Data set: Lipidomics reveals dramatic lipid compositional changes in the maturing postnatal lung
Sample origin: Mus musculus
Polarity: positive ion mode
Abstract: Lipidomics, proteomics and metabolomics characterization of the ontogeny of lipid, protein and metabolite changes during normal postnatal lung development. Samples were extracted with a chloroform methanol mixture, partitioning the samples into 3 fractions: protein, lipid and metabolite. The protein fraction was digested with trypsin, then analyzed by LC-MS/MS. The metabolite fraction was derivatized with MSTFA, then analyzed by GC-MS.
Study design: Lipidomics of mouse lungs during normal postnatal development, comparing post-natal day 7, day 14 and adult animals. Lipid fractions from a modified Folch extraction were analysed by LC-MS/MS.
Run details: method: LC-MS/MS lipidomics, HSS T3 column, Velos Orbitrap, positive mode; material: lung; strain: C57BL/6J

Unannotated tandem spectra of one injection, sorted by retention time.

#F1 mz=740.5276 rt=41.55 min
183.982 ... 14
382.242 ... 4
523.434 ... 100
599.440 ... 34
677.389 ... 5
681.531 ... 4
695.359 ... 5
722.551 ... 6

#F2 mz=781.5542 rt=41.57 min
184.053 ... 100
184.981 ... 11
231.072 ... 11
232.077 ... 11
364.263 ... 7
365.234 ... 5
389.313 ... 5
469.185 ... 6
471.278 ... 5
509.333 ... 6
519.372 ... 6
525.394 ... 6
526.382 ... 6
541.359 ... 5
543.193 ... 20
549.558 ... 9
550.546 ... 37
551.483 ... 17
564.376 ... 14
587.542 ... 5
596.861 ... 9
609.520 ... 40
610.518 ... 6
624.622 ... 44
639.607 ... 7
640.586 ... 41
651.516 ... 12
669.544 ... 10
683.427 ... 5
700.560 ... 6
705.513 ... 8
707.421 ... 32
722.445 ... 19
723.481 ... 8
763.532 ... 90
764.491 ... 7

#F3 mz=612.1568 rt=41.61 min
281.018 ... 29
282.158 ... 3
297.091 ... 50
298.941 ... 12
300.346 ... 3
313.248 ... 65
314.256 ... 28
325.284 ... 7
326.398 ... 4
327.388 ... 19
328.356 ... 9
339.385 ... 3
355.008 ... 50
356.012 ... 23
357.055 ... 68
367.292 ... 3
371.125 ... 13
372.397 ... 4
373.144 ... 17
495.420 ... 5
505.235 ... 6
519.932 ... 4
537.737 ... 3
549.228 ... 6
567.554 ... 7
593.345 ... 9
594.975 ... 100
595.679 ... 3

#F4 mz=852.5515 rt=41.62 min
183.918 ... 41
230.988 ... 17
232.105 ... 7
325.032 ... 5
327.284 ... 8
355.272 ... 7
385.261 ... 9
398.006 ... 6
469.202 ... 5
516.392 ... 12
526.323 ... 5
549.504 ... 9
593.377 ... 7
623.435 ... 34
624.459 ... 49
625.508 ... 7
637.483 ... 5
647.733 ... 11
669.458 ... 100
671.401 ... 6
681.584 ... 9
697.479 ... 5
706.503 ... 6
713.546 ... 14
714.529 ... 9
756.573 ... 5
767.423 ... 22
768.474 ... 7
791.376 ... 5
794.633 ... 6
796.510 ... 5
809.647 ... 5
818.550 ... 15
822.472 ... 5
836.648 ... 36
837.655 ... 9

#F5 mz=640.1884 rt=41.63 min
205.173 ... 4
219.122 ... 5
223.276 ... 4
279.204 ... 3
280.967 ... 100
281.688 ... 4
283.162 ... 3
297.000 ... 85
298.904 ... 37
311.156 ... 5
313.294 ... 6
317.236 ... 5
354.991 ... 32
371.067 ... 4
372.988 ... 18
396.401 ... 5
398.361 ... 3
468.438 ... 7
488.346 ... 4
495.305 ... 4
537.667 ... 4
549.783 ... 4
557.346 ... 4
577.528 ... 10
578.995 ... 7
580.251 ... 7
582.419 ... 8
594.274 ... 20
595.119 ... 68
595.978 ... 4
604.461 ... 8
608.386 ... 7
621.723 ... 11
622.445 ... 25
623.296 ... 11
630.993 ... 6

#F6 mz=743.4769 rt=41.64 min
194.915 ... 100
487.317 ... 6
507.275 ... 4
549.469 ... 84
571.467 ... 97
589.580 ... 11
669.533 ... 5
687.560 ... 3
725.487 ... 7

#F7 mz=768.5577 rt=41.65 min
549.487 ... 18
550.508 ... 32
551.465 ... 100
552.212 ... 5
597.477 ... 4

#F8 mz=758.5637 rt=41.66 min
184.018 ... 100
339.244 ... 4
429.212 ... 7
503.202 ... 3
573.563 ... 15
617.479 ... 8
703.431 ... 15
740.536 ... 5

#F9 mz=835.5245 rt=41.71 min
183.960 ... 17
549.546 ... 10
576.455 ... 7
623.542 ... 11
649.547 ... 4
650.811 ... 13
651.497 ... 100
777.486 ... 3
778.533 ... 3
818.619 ... 13

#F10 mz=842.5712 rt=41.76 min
183.961 ... 5
623.528 ... 12
624.521 ... 27
625.504 ... 100
797.619 ... 4

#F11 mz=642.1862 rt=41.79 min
201.251 ... 9
255.109 ... 10
260.085 ... 9
271.114 ... 7
281.055 ... 24
282.041 ... 23
283.087 ... 26
297.058 ... 47
299.096 ... 60
301.051 ... 10
311.214 ... 8
313.213 ... 9
355.078 ... 20
356.145 ... 21
357.134 ... 19
361.364 ... 16
373.020 ... 11
375.203 ... 10
431.682 ... 21
444.243 ... 7
470.242 ... 16
524.428 ... 8
529.197 ... 7
530.421 ... 7
532.456 ... 12
535.118 ... 11
550.186 ... 8
579.543 ... 10
593.247 ... 24
596.357 ... 34
597.120 ... 100
607.246 ... 8
608.349 ... 8
623.512 ... 12
624.518 ... 60
625.504 ... 13

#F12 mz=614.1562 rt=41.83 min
195.158 ... 4
231.176 ... 4
281.080 ... 28
282.060 ... 12
283.038 ... 23
297.136 ... 22
298.188 ... 14
299.083 ... 37
300.326 ... 10
301.066 ... 4
302.200 ... 8
313.251 ... 7
314.250 ... 14
315.282 ... 7
357.085 ... 18
357.882 ... 4
359.062 ... 5
373.037 ... 13
374.992 ... 6
378.361 ... 7
397.317 ... 4
483.278 ... 4
509.473 ... 9
539.399 ... 5
546.214 ... 4
551.221 ... 5
555.327 ... 5
556.358 ... 7
568.673 ... 4
569.389 ... 4
577.292 ... 4
578.303 ... 4
579.311 ... 5
595.594 ... 8
596.684 ... 51
597.312 ... 100

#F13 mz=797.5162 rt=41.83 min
184.072 ... 100
185.075 ... 12
269.223 ... 4
270.227 ... 4
293.225 ... 5
294.228 ... 8
311.234 ... 15
312.238 ... 16
313.270 ... 21
314.274 ... 22
315.277 ... 9
367.259 ... 14
368.262 ... 21
369.265 ... 10
385.272 ... 3
549.473 ... 4
550.486 ... 20
623.494 ... 4
625.506 ... 36
643.513 ... 7
797.521 ... 15

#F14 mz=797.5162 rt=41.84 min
184.072 ... 5
312.254 ... 3
313.218 ... 9
314.311 ... 6
367.272 ... 4
368.267 ... 7
369.216 ... 5
549.626 ... 6
550.536 ... 34
612.554 ... 5
623.517 ... 9
624.564 ... 15
625.516 ... 100
626.292 ... 5
643.575 ... 5
779.480 ... 13

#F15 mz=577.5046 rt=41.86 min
121.102 ... 2
122.090 ... 2
123.108 ... 3
135.103 ... 2
137.136 ... 2
149.085 ... 2
163.176 ... 2
165.168 ... 2
175.133 ... 2
176.124 ... 2
177.198 ... 3
189.123 ... 2
204.211 ... 2
221.269 ... 2
236.243 ... 2
237.231 ... 2
239.214 ... 10
240.261 ... 9
241.270 ... 4
245.301 ... 2
250.233 ... 2
263.187 ... 8
264.258 ... 12
265.197 ... 9
314.135 ... 2
319.356 ... 9
320.216 ... 18
321.263 ... 12
501.300 ... 2
502.962 ... 4
503.651 ... 4
518.354 ... 5
521.665 ... 5
559.477 ... 10
560.436 ... 3
577.506 ... 100

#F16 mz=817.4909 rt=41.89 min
176.991 ... 4
184.072 ... 34
185.075 ... 4
195.001 ... 100
623.499 ... 13
645.480 ... 28

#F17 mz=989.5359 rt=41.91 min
349.192 ... 6
366.971 ... 39
503.350 ... 3
505.348 ... 18
555.394 ... 8
600.614 ... 6
623.571 ... 100
624.209 ... 17
628.609 ... 6
629.466 ... 4
643.528 ... 3
651.703 ... 5
653.790 ... 8
733.841 ... 4
745.795 ... 8
773.613 ... 7
793.792 ... 7
795.549 ... 11
799.740 ... 10
801.959 ... 10
805.800 ... 3
817.702 ... 32
841.888 ... 6
904.482 ... 5
926.893 ... 3
929.565 ... 7
931.355 ... 9
957.579 ... 5
971.699 ... 33

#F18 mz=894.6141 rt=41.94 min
100.112 ... 100
184.072 ... 12
313.272 ... 3
623.499 ... 20

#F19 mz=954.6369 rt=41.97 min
208.200 ... 5
228.930 ... 5
269.135 ... 8
270.988 ... 5
313.332 ... 6
331.097 ... 21
332.011 ... 10
341.709 ... 5
348.149 ... 4
379.211 ... 5
527.271 ... 3
559.850 ... 4
567.260 ... 3
623.553 ... 33
628.281 ... 5
649.611 ... 51
654.001 ... 4
682.715 ... 4
688.195 ... 5
694.536 ... 9
699.671 ... 4
737.624 ... 5
739.646 ... 3
764.598 ... 3
768.612 ... 7
782.381 ... 6
791.598 ... 3
797.845 ... 4
816.697 ... 4
822.273 ... 3
828.740 ... 4
833.561 ... 6
922.544 ... 4
936.526 ... 100
937.401 ... 3
954.636 ... 5

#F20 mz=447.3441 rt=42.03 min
95.085 ... 5
98.984 ... 6
136.999 ... 26
149.022 ... 55
155.009 ... 37
164.105 ... 4
193.024 ... 11
211.035 ... 8
311.256 ... 17
429.389 ... 100

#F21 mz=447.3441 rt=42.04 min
85.089 ... 20
99.060 ... 13
141.126 ... 63
149.047 ... 9
155.051 ... 6
166.998 ... 10
211.079 ... 4
289.063 ... 77
293.134 ... 5
307.148 ... 100
311.274 ... 31
312.134 ... 4
429.365 ... 90
430.514 ... 10
431.122 ... 11

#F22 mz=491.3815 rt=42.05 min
125.005 ... 3
183.986 ... 7
403.020 ... 5
428.145 ... 8
430.738 ... 4
434.358 ... 4
445.383 ... 13
446.279 ... 100
473.237 ... 26
474.270 ... 7

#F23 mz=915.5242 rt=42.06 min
194.923 ... 100
549.537 ... 16
551.302 ... 3
611.250 ... 8
673.452 ... 4
743.524 ... 13
841.605 ... 3
855.445 ... 20
897.583 ... 10

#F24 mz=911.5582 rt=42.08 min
367.336 ... 8
399.418 ... 5
514.917 ... 5
565.818 ... 6
575.540 ... 18
576.514 ... 56
590.519 ... 5
600.378 ... 4
610.354 ... 6
622.439 ... 6
623.517 ... 36
624.548 ... 100
625.500 ... 5
633.520 ... 5
639.411 ... 9
640.617 ... 10
649.598 ... 11
650.531 ... 10
651.531 ... 53
653.339 ... 10
725.409 ... 18
726.535 ... 99
728.030 ... 4
730.014 ... 4
731.282 ... 6
737.446 ... 5
781.780 ... 4
792.234 ... 5
795.703 ... 7
818.159 ... 5
848.635 ... 4
851.572 ... 6
854.084 ... 7
866.885 ... 6
893.466 ... 29
894.525 ... 14

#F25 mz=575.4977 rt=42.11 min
121.151 ... 3
123.158 ... 2
132.994 ... 4
135.042 ... 7
137.094 ... 4
139.139 ... 2
147.122 ... 3
149.066 ... 7
151.141 ... 2
161.103 ... 6
163.133 ... 7
165.127 ... 2
175.141 ... 9
177.133 ... 6
179.120 ... 2
189.147 ... 2
207.174 ... 2
217.103 ... 2
221.266 ... 6
235.136 ... 5
239.247 ... 30
245.197 ... 8
249.265 ... 7
261.207 ... 2
263.166 ... 38
265.290 ... 2
283.306 ... 2
301.195 ... 5
313.289 ... 5
319.196 ... 53
335.236 ... 3
483.522 ... 3
501.465 ... 11
519.590 ... 5
557.508 ... 2
575.502 ... 100

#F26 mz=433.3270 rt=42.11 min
85.057 ... 27
99.097 ... 12
127.065 ... 46
141.081 ... 60
148.997 ... 15
275.045 ... 100
289.063 ... 93
293.124 ... 13
307.136 ... 15
320.928 ... 5
322.974 ... 3

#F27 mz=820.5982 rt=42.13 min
100.111 ... 100
184.072 ... 15
195.001 ... 3
549.484 ... 29

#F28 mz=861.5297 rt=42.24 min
184.035 ... 3
313.366 ... 4
314.272 ... 4
343.249 ... 3
344.261 ... 4
599.556 ... 20
600.467 ... 25
601.502 ... 82
602.146 ... 4
675.616 ... 11
676.517 ... 100
677.577 ... 3
763.602 ... 4
825.584 ... 5
843.511 ... 7

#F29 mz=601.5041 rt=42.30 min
204.117 ... 5
269.111 ... 5
270.229 ... 5
271.199 ... 4
313.191 ... 52
314.222 ... 100
315.209 ... 65
583.515 ... 4

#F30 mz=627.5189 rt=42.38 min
129.049 ... 7
144.102 ... 8
146.155 ... 10
159.077 ... 7
161.093 ... 6
172.114 ... 11
174.189 ... 6
185.098 ... 8
187.086 ... 7
194.951 ... 7
200.144 ... 7
201.154 ... 9
202.128 ... 9
239.199 ... 7
241.240 ... 7
253.146 ... 6
265.205 ... 6
269.256 ... 16
270.185 ... 8
313.265 ... 7
314.216 ... 19
315.247 ... 19
316.228 ... 7
339.288 ... 44
340.223 ... 100
341.291 ... 91
369.256 ... 7
370.295 ... 16
371.269 ... 15
394.318 ... 8
455.159 ... 16
456.331 ... 14
564.516 ... 6
609.320 ... 43
610.352 ... 23
627.523 ... 62
